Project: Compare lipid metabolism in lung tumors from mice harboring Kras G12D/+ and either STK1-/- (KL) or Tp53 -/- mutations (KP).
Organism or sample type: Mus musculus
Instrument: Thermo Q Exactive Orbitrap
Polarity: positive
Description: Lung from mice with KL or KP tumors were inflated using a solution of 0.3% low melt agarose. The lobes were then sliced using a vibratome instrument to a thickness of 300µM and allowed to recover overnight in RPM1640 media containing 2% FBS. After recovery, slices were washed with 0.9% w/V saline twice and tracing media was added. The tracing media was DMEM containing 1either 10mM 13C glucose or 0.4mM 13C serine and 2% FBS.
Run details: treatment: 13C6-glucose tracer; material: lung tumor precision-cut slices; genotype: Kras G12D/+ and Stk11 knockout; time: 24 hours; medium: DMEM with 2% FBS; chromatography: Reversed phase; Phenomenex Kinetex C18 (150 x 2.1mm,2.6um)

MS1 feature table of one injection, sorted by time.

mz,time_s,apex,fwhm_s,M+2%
910.851,914,1.2e6,17,-
1471.963,914,9.6e5,7,52
544.509,914,8.4e5,6,-
583.566,914,8.2e5,5,-
830.664,915,4.6e6,7,18
868.740,915,3.2e6,17,-
908.758,915,1.2e6,18,-
718.635,915,1.8e6,10,22
882.763,915,1.7e6,17,-
1449.980,915,1.3e6,7,50
1023.821,915,9.5e5,22,-
866.766,916,1.1e6,11,-
933.809,916,1.2e6,15,-
953.817,917,6.9e6,19,-
906.751,917,5.0e6,16,-
903.742,917,4.6e6,16,-
537.524,917,2.7e6,22,-
980.864,917,9.1e5,27,-
908.784,917,8.6e5,19,-
923.729,917,8.2e5,16,-
845.734,917,8.5e6,23,-
778.744,917,1.4e6,25,-
954.783,917,1.3e6,13,-
889.754,917,1.0e6,19,-
952.778,918,4.9e6,14,-
674.608,918,1.8e6,6,-
920.311,918,1.2e6,6,65
953.757,919,1.4e6,42,-
917.742,920,4.2e6,12,-
953.779,920,3.4e6,14,-
921.755,920,2.7e6,9,-
700.681,920,1.3e6,13,-
958.861,920,1.2e6,32,-
675.611,920,9.8e5,6,-
854.745,920,8.1e5,23,-
847.740,920,2.0e6,24,-
642.603,921,5.0e6,7,10
920.752,922,6.8e6,10,-
607.566,922,8.5e6,6,8
916.739,922,6.5e6,12,-
869.734,922,4.6e6,13,-
957.859,922,1.9e6,29,-
647.558,922,1.1e6,6,-
981.861,922,1.0e6,23,-
699.678,923,2.7e6,12,-
879.763,923,2.2e6,16,-
932.807,923,1.9e6,17,-
956.861,923,1.5e6,28,-
647.459,923,1.3e6,5,-
907.842,924,6.9e6,37,33
906.776,924,3.3e6,19,-
944.759,924,1.7e6,16,-
959.865,924,1.1e6,15,-
634.650,924,7.2e6,7,16
656.582,924,3.9e6,7,31
954.847,924,3.5e6,24,-
676.660,924,2.6e6,7,-
947.768,924,2.5e6,12,-
884.718,924,1.6e6,8,29
1016.761,924,1.5e6,8,-
660.598,924,9.3e5,12,-
829.747,925,3.4e6,15,-
878.760,925,3.3e6,15,-
658.650,925,1.6e6,6,-
839.718,925,1.0e6,8,-
942.754,925,5.4e6,12,-
1018.740,925,1.2e6,5,-
565.556,926,1.9e6,6,-
583.566,926,1.7e6,7,-
661.599,926,1.3e6,6,81
946.767,926,5.7e6,12,-
906.839,926,3.2e6,26,-
600.593,926,1.6e6,5,-
979.851,926,8.5e5,12,-
838.714,927,1.4e6,8,-
790.694,927,1.1e6,11,-
828.744,928,5.6e6,15,-
830.749,928,1.3e6,12,-
784.703,929,2.1e6,5,-
784.733,929,1.1e6,12,-
861.729,929,8.3e5,7,-
911.789,929,5.8e6,23,-
952.833,930,5.9e6,49,-
788.748,930,8.3e5,12,-
676.624,930,6.2e6,5,11
668.714,930,5.8e6,6,-
666.707,930,4.7e6,6,-
660.687,930,4.4e6,6,60
664.700,930,3.9e6,6,-
674.734,930,2.7e6,6,58
659.595,930,2.1e6,11,-
680.754,930,1.8e6,6,-
678.747,930,1.6e6,6,-
688.781,930,8.7e5,5,-
842.724,931,7.2e6,24,-
670.720,931,5.5e6,6,84
912.793,931,2.3e6,28,-
682.761,931,2.0e6,6,-
697.589,931,1.5e6,16,25
674.642,931,1.3e6,5,-
